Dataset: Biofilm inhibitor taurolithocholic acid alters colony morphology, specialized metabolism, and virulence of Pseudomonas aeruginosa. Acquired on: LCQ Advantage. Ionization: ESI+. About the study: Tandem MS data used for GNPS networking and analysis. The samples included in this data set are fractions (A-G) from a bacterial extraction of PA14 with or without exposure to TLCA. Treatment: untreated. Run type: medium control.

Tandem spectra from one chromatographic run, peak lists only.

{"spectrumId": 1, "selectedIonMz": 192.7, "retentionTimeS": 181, "peakList": [[115.3, 9], [116.7, 6], [137.0, 7], [145.5, 33], [148.7, 86], [154.0, 7], [163.6, 15], [164.6, 100], [174.2, 31], [174.9, 20], [192.7, 28]]}

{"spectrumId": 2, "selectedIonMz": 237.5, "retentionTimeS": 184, "peakList": [[109.7, 10], [159.1, 6], [160.8, 9], [177.8, 17], [181.5, 7], [182.7, 6], [194.1, 8], [196.3, 27], [199.0, 6], [201.5, 100], [206.0, 11], [207.5, 42], [208.3, 20], [237.9, 22]]}

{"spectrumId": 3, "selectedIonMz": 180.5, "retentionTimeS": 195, "peakList": [[98.7, 4], [104.6, 17], [105.6, 6], [122.8, 48], [134.8, 7], [148.8, 5], [162.7, 100], [166.3, 10], [180.9, 28]]}

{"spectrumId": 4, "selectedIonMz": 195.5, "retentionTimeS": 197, "peakList": [[120.1, 15], [120.9, 21], [132.4, 11], [148.6, 16], [150.6, 77], [152.8, 13], [158.6, 25], [162.6, 100], [163.7, 65], [176.8, 29], [177.6, 27], [178.6, 15], [179.7, 31], [180.6, 21]]}

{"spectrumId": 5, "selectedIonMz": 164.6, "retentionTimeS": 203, "peakList": [[96.1, 12], [102.8, 19], [104.9, 16], [105.7, 14], [106.8, 14], [120.8, 14], [131.3, 46], [132.6, 100], [133.6, 25], [136.9, 12], [146.6, 13], [149.8, 67], [150.5, 62], [164.7, 23]]}

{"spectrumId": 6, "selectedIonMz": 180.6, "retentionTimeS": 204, "peakList": [[104.9, 5], [111.7, 21], [119.9, 7], [120.7, 9], [122.9, 5], [134.6, 16], [148.6, 22], [162.7, 100], [166.3, 25], [181.0, 22]]}

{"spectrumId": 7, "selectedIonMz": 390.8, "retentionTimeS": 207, "peakList": [[148.9, 100], [166.7, 74], [260.3, 17], [278.1, 9], [278.7, 74]]}

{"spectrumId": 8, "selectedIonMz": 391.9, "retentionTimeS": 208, "peakList": [[148.9, 100], [166.1, 8], [166.7, 45], [260.3, 42], [277.9, 4], [278.7, 93]]}

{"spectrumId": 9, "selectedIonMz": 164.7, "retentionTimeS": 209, "peakList": [[104.9, 15], [107.4, 24], [117.4, 9], [120.8, 30], [123.8, 9], [131.3, 36], [132.6, 100], [133.5, 11], [146.8, 7], [149.7, 59], [150.5, 99], [156.6, 14], [164.5, 12]]}

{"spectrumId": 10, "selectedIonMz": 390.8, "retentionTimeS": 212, "peakList": [[148.9, 100], [166.6, 52], [260.4, 17], [278.6, 70]]}

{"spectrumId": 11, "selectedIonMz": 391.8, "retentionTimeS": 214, "peakList": [[112.5, 5], [148.9, 100], [166.7, 46], [259.3, 7], [260.4, 30], [278.6, 80]]}

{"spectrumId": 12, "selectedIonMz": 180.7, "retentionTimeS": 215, "peakList": [[80.8, 10], [95.0, 8], [104.9, 5], [122.6, 6], [124.5, 7], [134.6, 15], [148.7, 53], [152.9, 12], [161.6, 17], [162.7, 100], [165.8, 15], [181.0, 32]]}

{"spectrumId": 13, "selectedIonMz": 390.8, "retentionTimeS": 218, "peakList": [[148.9, 100], [166.7, 50], [260.4, 16], [278.6, 65]]}

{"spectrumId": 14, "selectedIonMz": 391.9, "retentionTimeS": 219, "peakList": [[112.6, 5], [148.9, 100], [166.7, 47], [260.4, 28], [278.6, 86]]}

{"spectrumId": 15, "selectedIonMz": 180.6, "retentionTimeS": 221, "peakList": [[80.8, 7], [84.7, 11], [105.2, 15], [116.9, 11], [122.6, 30], [134.7, 17], [136.1, 5], [148.3, 20], [161.5, 9], [162.7, 100], [166.2, 18], [180.8, 57]]}

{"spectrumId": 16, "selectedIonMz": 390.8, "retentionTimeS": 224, "peakList": [[112.5, 5], [148.9, 100], [166.7, 55], [260.4, 15], [278.6, 66]]}

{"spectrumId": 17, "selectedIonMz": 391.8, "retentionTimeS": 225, "peakList": [[112.6, 5], [148.9, 100], [166.6, 44], [259.8, 8], [260.5, 21], [278.6, 87]]}

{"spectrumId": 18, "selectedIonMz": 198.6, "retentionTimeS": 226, "peakList": [[80.9, 28], [110.4, 22], [114.8, 37], [137.0, 30], [140.7, 19], [152.7, 31], [166.9, 72], [167.9, 19], [170.6, 51], [179.8, 29], [180.8, 100], [183.9, 41], [184.7, 24], [198.9, 72]]}

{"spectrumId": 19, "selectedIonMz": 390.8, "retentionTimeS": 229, "peakList": [[148.9, 100], [166.6, 56], [260.3, 18], [278.6, 79]]}

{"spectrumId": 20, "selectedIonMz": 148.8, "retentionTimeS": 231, "peakList": [[58.9, 5], [115.5, 8], [116.5, 100], [120.8, 18], [129.6, 13], [130.6, 32], [134.3, 94], [138.5, 10], [148.8, 73]]}

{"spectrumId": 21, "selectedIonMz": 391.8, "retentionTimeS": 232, "peakList": [[112.5, 4], [148.9, 100], [166.6, 50], [260.3, 29], [277.8, 5], [278.6, 98]]}

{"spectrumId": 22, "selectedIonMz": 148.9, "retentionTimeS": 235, "peakList": [[72.8, 10], [89.7, 6], [104.8, 5], [106.7, 9], [115.9, 7], [116.6, 100], [120.9, 18], [130.5, 15], [134.6, 15], [135.5, 6], [148.8, 56]]}

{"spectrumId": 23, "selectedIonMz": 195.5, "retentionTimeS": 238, "peakList": [[88.5, 25], [106.5, 12], [120.7, 19], [132.6, 15], [138.7, 15], [148.5, 13], [150.7, 22], [162.7, 88], [163.6, 100], [176.7, 24], [179.9, 28], [180.5, 50], [181.2, 64], [195.5, 17]]}

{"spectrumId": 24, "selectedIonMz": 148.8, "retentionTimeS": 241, "peakList": [[58.5, 4], [73.0, 5], [101.6, 5], [115.6, 10], [116.5, 100], [119.9, 10], [120.7, 22], [130.8, 34], [134.4, 67], [138.6, 16], [147.0, 6], [149.0, 87]]}

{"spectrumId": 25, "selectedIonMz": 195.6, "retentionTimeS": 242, "peakList": [[87.8, 7], [88.7, 13], [106.6, 9], [132.8, 33], [134.9, 10], [150.7, 16], [162.7, 78], [163.5, 100], [166.8, 8], [176.3, 8], [178.9, 8], [180.2, 51], [181.4, 26], [187.5, 13]]}

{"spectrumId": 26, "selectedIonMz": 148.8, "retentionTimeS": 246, "peakList": [[70.6, 10], [72.6, 11], [87.7, 7], [102.3, 6], [114.9, 6], [116.5, 100], [120.8, 33], [129.8, 16], [130.6, 44], [134.4, 37], [146.6, 8], [148.8, 78]]}

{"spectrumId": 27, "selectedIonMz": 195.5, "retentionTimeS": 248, "peakList": [[106.6, 17], [132.7, 16], [134.8, 12], [150.9, 10], [161.6, 9], [162.7, 100], [163.6, 86], [166.7, 16], [176.7, 23], [180.2, 63], [181.6, 48]]}

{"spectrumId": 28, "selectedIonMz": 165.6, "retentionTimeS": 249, "peakList": [[104.7, 22], [108.0, 7], [119.7, 52], [120.7, 12], [122.8, 6], [132.5, 100], [133.7, 14], [137.8, 7], [138.6, 6], [147.6, 12], [148.8, 8], [150.4, 79], [151.6, 21], [156.7, 7]]}

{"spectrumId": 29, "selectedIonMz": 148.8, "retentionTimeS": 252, "peakList": [[72.7, 6], [104.8, 6], [116.4, 90], [120.5, 4], [130.8, 4], [133.7, 5], [134.4, 69], [146.3, 14], [148.8, 100]]}

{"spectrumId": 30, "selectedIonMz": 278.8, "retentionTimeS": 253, "peakList": [[80.9, 9], [148.7, 66], [166.6, 74], [201.9, 9], [203.0, 12], [204.6, 100], [216.6, 8], [237.0, 6], [240.3, 12], [245.8, 15], [260.9, 24], [263.7, 12], [264.4, 9], [276.4, 6]]}

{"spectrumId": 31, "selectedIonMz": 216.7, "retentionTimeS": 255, "peakList": [[70.6, 15], [110.7, 14], [112.8, 13], [138.3, 4], [142.6, 7], [159.3, 16], [161.0, 23], [173.0, 6], [182.6, 6], [188.7, 6], [198.5, 100], [202.3, 7], [217.0, 12]]}

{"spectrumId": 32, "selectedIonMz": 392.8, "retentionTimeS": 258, "peakList": [[148.9, 100], [149.8, 46], [150.8, 5], [166.6, 43], [167.6, 16], [259.8, 11], [260.6, 16], [261.6, 21], [278.6, 41], [279.6, 93]]}

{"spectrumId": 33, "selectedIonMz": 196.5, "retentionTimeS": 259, "peakList": [[112.7, 4], [146.3, 8], [163.6, 100], [164.6, 7], [178.6, 9], [181.3, 50], [185.6, 6]]}

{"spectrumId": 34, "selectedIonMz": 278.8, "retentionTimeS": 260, "peakList": [[136.9, 11], [148.8, 52], [166.8, 21], [204.4, 100], [232.8, 7], [258.4, 8], [259.8, 9], [260.8, 14]]}

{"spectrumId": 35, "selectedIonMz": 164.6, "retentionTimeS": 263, "peakList": [[76.7, 10], [94.7, 23], [104.7, 21], [106.9, 17], [131.5, 64], [132.6, 100], [133.6, 55], [145.8, 4], [146.9, 15], [149.4, 62], [150.6, 80], [153.4, 18], [164.6, 15]]}

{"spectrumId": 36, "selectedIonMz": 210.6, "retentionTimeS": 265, "peakList": [[120.8, 29], [146.7, 10], [148.6, 100], [150.9, 13], [164.8, 7], [166.7, 30], [174.8, 22], [177.6, 6], [178.6, 6], [192.6, 35], [195.3, 7]]}

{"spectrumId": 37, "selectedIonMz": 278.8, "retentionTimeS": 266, "peakList": [[104.9, 5], [148.8, 30], [166.7, 47], [204.4, 100], [211.7, 6], [216.5, 5], [221.5, 5], [222.7, 5], [232.8, 8], [255.8, 29], [263.4, 9], [278.8, 4]]}

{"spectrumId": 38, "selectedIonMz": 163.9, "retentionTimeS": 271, "peakList": [[102.5, 13], [106.8, 21], [130.7, 6], [131.5, 33], [133.6, 37], [134.6, 12], [135.7, 18], [137.2, 9], [144.9, 52], [145.8, 8], [148.2, 10], [149.5, 100], [162.0, 21], [163.7, 17]]}

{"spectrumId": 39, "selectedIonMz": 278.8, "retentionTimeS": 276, "peakList": [[116.4, 4], [148.9, 31], [149.6, 22], [166.7, 46], [203.7, 13], [204.5, 100], [234.0, 10], [260.8, 10], [264.3, 18]]}

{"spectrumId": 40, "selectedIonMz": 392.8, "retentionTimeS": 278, "peakList": [[112.5, 7], [148.9, 97], [149.9, 52], [150.5, 4], [166.6, 58], [167.7, 41], [168.7, 9], [260.1, 20], [260.7, 9], [261.4, 40], [278.6, 54], [279.7, 100], [280.5, 14]]}

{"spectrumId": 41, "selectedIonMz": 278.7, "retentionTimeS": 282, "peakList": [[148.8, 53], [156.2, 5], [166.7, 100], [180.6, 23], [204.5, 93], [216.5, 23], [222.7, 9], [250.4, 10], [260.4, 5], [262.7, 14], [263.8, 6], [264.6, 8]]}

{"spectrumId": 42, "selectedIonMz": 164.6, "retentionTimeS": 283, "peakList": [[88.3, 6], [89.5, 11], [117.9, 11], [118.7, 6], [120.6, 17], [131.6, 58], [132.7, 87], [133.7, 46], [134.6, 6], [135.5, 7], [146.4, 29], [149.5, 100], [150.5, 36], [164.8, 31]]}

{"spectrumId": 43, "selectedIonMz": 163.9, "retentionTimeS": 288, "peakList": [[72.7, 10], [100.8, 9], [105.5, 13], [106.6, 81], [117.6, 24], [118.6, 34], [119.3, 11], [129.0, 7], [131.6, 71], [133.5, 100], [135.4, 33], [145.7, 14], [149.6, 48], [163.7, 30]]}

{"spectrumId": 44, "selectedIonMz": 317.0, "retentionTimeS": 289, "peakList": [[204.5, 21], [247.2, 16], [268.0, 41], [287.9, 24], [289.1, 37], [298.6, 23], [299.4, 34], [300.8, 100], [302.3, 30], [316.8, 24]]}

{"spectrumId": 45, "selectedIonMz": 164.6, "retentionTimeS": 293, "peakList": [[104.7, 31], [107.4, 15], [118.6, 9], [120.7, 20], [122.7, 13], [131.6, 23], [132.8, 23], [133.6, 54], [146.7, 22], [148.7, 19], [149.5, 49], [150.4, 100], [162.6, 14], [165.0, 33]]}

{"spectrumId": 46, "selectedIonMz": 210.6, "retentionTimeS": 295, "peakList": [[94.7, 13], [126.8, 5], [136.8, 14], [148.8, 100], [164.8, 15], [166.9, 41], [177.5, 6], [181.0, 7], [192.6, 21], [196.4, 6], [210.9, 18]]}

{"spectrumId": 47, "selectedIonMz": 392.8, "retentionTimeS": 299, "peakList": [[113.5, 4], [148.9, 100], [149.9, 43], [166.6, 45], [167.7, 26], [259.9, 6], [260.6, 14], [261.3, 17], [278.9, 62], [279.7, 55], [280.7, 9], [393.1, 5]]}

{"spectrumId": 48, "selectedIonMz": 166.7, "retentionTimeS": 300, "peakList": [[104.8, 31], [110.7, 18], [121.2, 20], [122.7, 17], [134.6, 23], [138.5, 39], [147.8, 9], [148.6, 55], [150.9, 34], [151.6, 8], [152.6, 100], [166.6, 12]]}

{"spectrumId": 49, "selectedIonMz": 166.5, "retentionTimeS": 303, "peakList": [[56.5, 26], [94.8, 30], [104.8, 46], [108.7, 12], [110.8, 10], [120.5, 32], [122.8, 15], [133.4, 9], [134.7, 66], [147.2, 27], [148.1, 43], [148.8, 85], [151.5, 35], [152.5, 100]]}

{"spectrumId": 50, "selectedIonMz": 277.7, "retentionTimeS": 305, "peakList": [[116.5, 29], [166.7, 36], [178.9, 37], [184.5, 63], [205.4, 13], [236.4, 24], [258.9, 21], [260.0, 100], [263.4, 90], [265.6, 51], [277.9, 60]]}

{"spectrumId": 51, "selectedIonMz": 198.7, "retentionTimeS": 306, "peakList": [[87.7, 18], [110.6, 23], [113.7, 31], [138.4, 35], [139.8, 16], [152.5, 27], [156.7, 15], [162.6, 76], [166.6, 82], [179.8, 16], [180.7, 100], [183.6, 13], [197.2, 59], [198.8, 96]]}

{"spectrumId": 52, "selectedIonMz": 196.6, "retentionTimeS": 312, "peakList": [[163.6, 100], [180.9, 30], [181.5, 28]]}

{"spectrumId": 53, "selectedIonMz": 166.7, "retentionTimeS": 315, "peakList": [[92.4, 16], [104.8, 78], [105.7, 13], [120.0, 19], [120.9, 34], [122.7, 34], [133.6, 32], [134.5, 28], [138.2, 55], [148.7, 82], [152.7, 100], [158.9, 12], [162.6, 29], [166.7, 32]]}

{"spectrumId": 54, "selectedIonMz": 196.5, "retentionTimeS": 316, "peakList": [[69.6, 4], [112.7, 5], [163.6, 100], [178.8, 8], [180.7, 12], [181.5, 49], [196.8, 5]]}

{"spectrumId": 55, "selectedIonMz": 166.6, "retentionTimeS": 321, "peakList": [[104.7, 24], [106.5, 10], [122.7, 10], [130.6, 10], [134.6, 14], [148.7, 100], [152.4, 9]]}

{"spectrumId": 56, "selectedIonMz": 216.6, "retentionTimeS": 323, "peakList": [[146.8, 32], [151.6, 13], [156.5, 13], [159.7, 59], [172.8, 14], [179.0, 16], [179.7, 15], [180.4, 31], [185.4, 26], [188.4, 13], [198.8, 100], [201.9, 11], [206.5, 31], [216.8, 28]]}

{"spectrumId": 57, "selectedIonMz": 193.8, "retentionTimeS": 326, "peakList": [[116.3, 5], [130.6, 5], [161.6, 58], [175.2, 5], [179.5, 100], [193.5, 8]]}

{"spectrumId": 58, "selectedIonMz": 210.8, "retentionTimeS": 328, "peakList": [[85.7, 15], [96.5, 10], [105.3, 30], [109.0, 9], [148.8, 100], [152.7, 10], [156.8, 14], [164.8, 8], [177.5, 21], [178.4, 27], [192.9, 33], [193.8, 11], [196.6, 31], [211.1, 32]]}

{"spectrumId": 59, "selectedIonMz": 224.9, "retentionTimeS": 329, "peakList": [[162.8, 16], [165.3, 9], [166.6, 8], [177.6, 32], [178.8, 5], [180.8, 100], [182.0, 6], [192.5, 17], [194.7, 8], [196.7, 23], [207.0, 6], [210.5, 4]]}

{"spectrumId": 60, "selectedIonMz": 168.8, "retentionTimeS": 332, "peakList": [[80.7, 5], [98.6, 16], [107.0, 12], [108.8, 10], [122.6, 12], [124.8, 15], [136.5, 20], [149.8, 26], [150.8, 100], [151.7, 8], [154.0, 10]]}

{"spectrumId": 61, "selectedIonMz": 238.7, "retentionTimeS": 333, "peakList": [[114.4, 8], [117.1, 5], [132.6, 12], [162.8, 100], [188.4, 12], [192.6, 32], [194.9, 10], [207.2, 11], [209.1, 10], [219.9, 18], [220.5, 46], [221.3, 9], [237.1, 7], [238.9, 10]]}

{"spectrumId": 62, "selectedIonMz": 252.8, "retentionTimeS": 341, "peakList": [[116.6, 13], [138.9, 11], [162.5, 14], [197.2, 30], [223.3, 23], [235.2, 100]]}

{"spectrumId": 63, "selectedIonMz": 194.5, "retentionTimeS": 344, "peakList": [[131.6, 4], [148.3, 4], [161.6, 52], [162.5, 9], [176.8, 16], [178.6, 11], [179.6, 100], [180.5, 7], [184.5, 6]]}

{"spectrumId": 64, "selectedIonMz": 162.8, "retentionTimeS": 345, "peakList": [[100.7, 13], [104.7, 11], [106.4, 9], [115.3, 12], [117.6, 11], [118.7, 38], [130.3, 9], [131.3, 13], [134.7, 19], [144.6, 46], [147.6, 30], [148.5, 22], [149.6, 11], [162.7, 100]]}

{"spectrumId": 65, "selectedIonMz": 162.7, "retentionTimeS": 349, "peakList": [[104.8, 67], [106.6, 48], [115.8, 12], [118.4, 27], [120.8, 13], [129.5, 10], [130.6, 35], [131.7, 7], [134.6, 12], [143.5, 14], [144.2, 4], [145.0, 4], [150.5, 10], [162.8, 100]]}

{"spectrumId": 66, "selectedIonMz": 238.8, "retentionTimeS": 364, "peakList": [[91.0, 8], [145.1, 20], [162.7, 100], [167.4, 9], [175.2, 15], [176.7, 7], [191.5, 31], [192.7, 12], [206.7, 20], [214.6, 8], [217.5, 8], [220.6, 14], [224.5, 14], [228.6, 12]]}

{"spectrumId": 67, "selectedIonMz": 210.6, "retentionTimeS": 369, "peakList": [[104.9, 7], [125.4, 6], [140.5, 10], [148.8, 100], [150.7, 13], [163.7, 8], [166.7, 43], [168.7, 6], [174.4, 34], [177.2, 11], [181.6, 10], [182.8, 9], [193.0, 29], [210.9, 60]]}

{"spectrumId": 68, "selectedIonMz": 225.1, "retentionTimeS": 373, "peakList": [[96.8, 10], [148.6, 14], [161.0, 16], [162.7, 61], [164.5, 24], [168.5, 49], [178.0, 20], [178.7, 44], [180.8, 100], [182.1, 23], [196.5, 6], [206.6, 71], [224.8, 35]]}

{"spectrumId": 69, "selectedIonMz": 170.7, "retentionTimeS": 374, "peakList": [[84.3, 41], [100.7, 16], [114.6, 6], [124.9, 13], [126.8, 21], [134.9, 25], [137.8, 18], [138.7, 28], [142.7, 22], [144.4, 7], [152.0, 9], [152.7, 100], [156.6, 23], [170.5, 9]]}

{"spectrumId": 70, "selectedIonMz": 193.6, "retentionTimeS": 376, "peakList": [[122.3, 5], [134.6, 4], [146.7, 5], [161.5, 62], [165.6, 4], [174.9, 28], [175.8, 6], [178.6, 14], [179.4, 100]]}

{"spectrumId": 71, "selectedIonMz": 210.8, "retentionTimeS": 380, "peakList": [[80.8, 10], [84.5, 6], [149.0, 100], [154.3, 9], [164.6, 20], [177.7, 10], [178.3, 12], [182.9, 10], [196.5, 13], [198.6, 19], [208.8, 11], [210.8, 56]]}

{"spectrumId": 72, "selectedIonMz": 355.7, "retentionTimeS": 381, "peakList": [[269.7, 21], [284.6, 100], [285.3, 28], [298.7, 9], [341.6, 34], [343.1, 10], [355.7, 14]]}

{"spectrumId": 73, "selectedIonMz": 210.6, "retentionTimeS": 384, "peakList": [[68.7, 11], [99.8, 11], [137.0, 15], [140.7, 11], [148.9, 100], [152.7, 29], [166.8, 30], [178.6, 22], [182.7, 43], [184.6, 14], [192.7, 14], [196.4, 19], [203.6, 13], [210.9, 13]]}

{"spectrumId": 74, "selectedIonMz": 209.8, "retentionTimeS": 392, "peakList": [[121.9, 68], [123.2, 22], [141.0, 31], [146.7, 49], [148.7, 52], [150.7, 57], [162.4, 32], [164.3, 94], [177.6, 100], [190.8, 42], [191.7, 41], [192.6, 81], [195.7, 29]]}

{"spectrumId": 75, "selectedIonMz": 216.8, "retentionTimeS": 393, "peakList": [[131.7, 11], [143.0, 9], [162.7, 21], [172.6, 10], [184.3, 14], [198.5, 100], [202.6, 15], [216.8, 7]]}

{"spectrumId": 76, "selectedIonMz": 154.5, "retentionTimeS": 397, "peakList": [[80.2, 14], [108.7, 28], [111.4, 15], [112.8, 25], [131.7, 4], [136.6, 100], [140.7, 65]]}

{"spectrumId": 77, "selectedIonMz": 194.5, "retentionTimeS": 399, "peakList": [[88.6, 4], [149.9, 7], [161.5, 58], [162.6, 10], [166.9, 4], [179.5, 100], [180.6, 7], [194.7, 4]]}

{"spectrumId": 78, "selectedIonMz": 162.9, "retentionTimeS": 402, "peakList": [[88.5, 15], [100.7, 17], [106.7, 67], [116.0, 22], [118.7, 68], [130.5, 24], [131.7, 29], [133.8, 10], [134.5, 11], [136.6, 9], [144.8, 28], [148.3, 46], [149.2, 44], [162.8, 100]]}

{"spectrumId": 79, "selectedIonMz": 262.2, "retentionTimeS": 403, "peakList": [[77.8, 37], [138.5, 20], [168.6, 70], [180.3, 30], [181.7, 36], [187.8, 26], [217.6, 95], [222.1, 62], [226.5, 35], [229.6, 100], [234.2, 86], [244.8, 91], [247.3, 91], [260.0, 65]]}

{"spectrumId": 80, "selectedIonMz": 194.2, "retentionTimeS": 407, "peakList": [[161.6, 71], [162.6, 9], [176.5, 6], [179.5, 100]]}

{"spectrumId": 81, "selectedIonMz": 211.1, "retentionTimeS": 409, "peakList": [[66.8, 6], [112.6, 6], [140.8, 7], [148.7, 100], [150.2, 14], [154.9, 11], [166.7, 29], [178.6, 8], [182.8, 10], [192.7, 12], [194.8, 13], [196.5, 6], [210.9, 26]]}

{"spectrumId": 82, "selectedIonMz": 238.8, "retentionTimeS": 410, "peakList": [[162.8, 100], [176.8, 7], [183.0, 5], [191.3, 16], [192.8, 8], [193.9, 19], [198.3, 8], [206.6, 12], [209.5, 9], [210.6, 12], [221.0, 10], [223.8, 8], [226.3, 8], [229.0, 6]]}

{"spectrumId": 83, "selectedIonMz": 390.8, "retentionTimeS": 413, "peakList": [[148.8, 100], [166.7, 46], [260.3, 17], [278.6, 67]]}

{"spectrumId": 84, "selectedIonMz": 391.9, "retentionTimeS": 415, "peakList": [[112.4, 4], [148.9, 100], [166.1, 5], [166.7, 48], [260.3, 33], [278.6, 87]]}

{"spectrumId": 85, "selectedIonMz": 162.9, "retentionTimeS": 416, "peakList": [[72.2, 8], [104.9, 11], [105.7, 9], [106.8, 31], [116.5, 11], [118.7, 34], [130.2, 9], [130.8, 19], [133.5, 24], [135.8, 14], [144.7, 22], [148.6, 16], [149.5, 30], [162.7, 100]]}

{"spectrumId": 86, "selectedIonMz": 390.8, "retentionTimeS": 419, "peakList": [[148.9, 100], [166.7, 42], [260.5, 13], [278.7, 51]]}

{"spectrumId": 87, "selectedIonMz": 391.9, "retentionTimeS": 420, "peakList": [[112.6, 4], [148.9, 100], [166.7, 39], [259.5, 6], [260.4, 20], [278.6, 73]]}

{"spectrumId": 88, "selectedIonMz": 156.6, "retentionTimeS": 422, "peakList": [[57.8, 18], [71.6, 21], [82.3, 6], [86.9, 7], [92.7, 16], [96.7, 4], [98.9, 12], [112.8, 8], [120.7, 13], [129.1, 28], [138.7, 100], [156.4, 10]]}

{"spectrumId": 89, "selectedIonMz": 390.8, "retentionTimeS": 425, "peakList": [[148.9, 100], [166.7, 58], [260.0, 12], [260.6, 5], [278.6, 69]]}

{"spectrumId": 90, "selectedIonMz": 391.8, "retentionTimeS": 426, "peakList": [[148.9, 98], [166.7, 45], [260.4, 25], [277.7, 5], [278.6, 100]]}

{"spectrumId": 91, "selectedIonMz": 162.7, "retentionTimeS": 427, "peakList": [[86.8, 25], [88.5, 9], [89.6, 11], [104.8, 16], [106.6, 33], [116.6, 7], [118.6, 71], [130.7, 58], [131.6, 50], [134.6, 6], [144.9, 27], [146.9, 6], [148.6, 16], [162.8, 100]]}
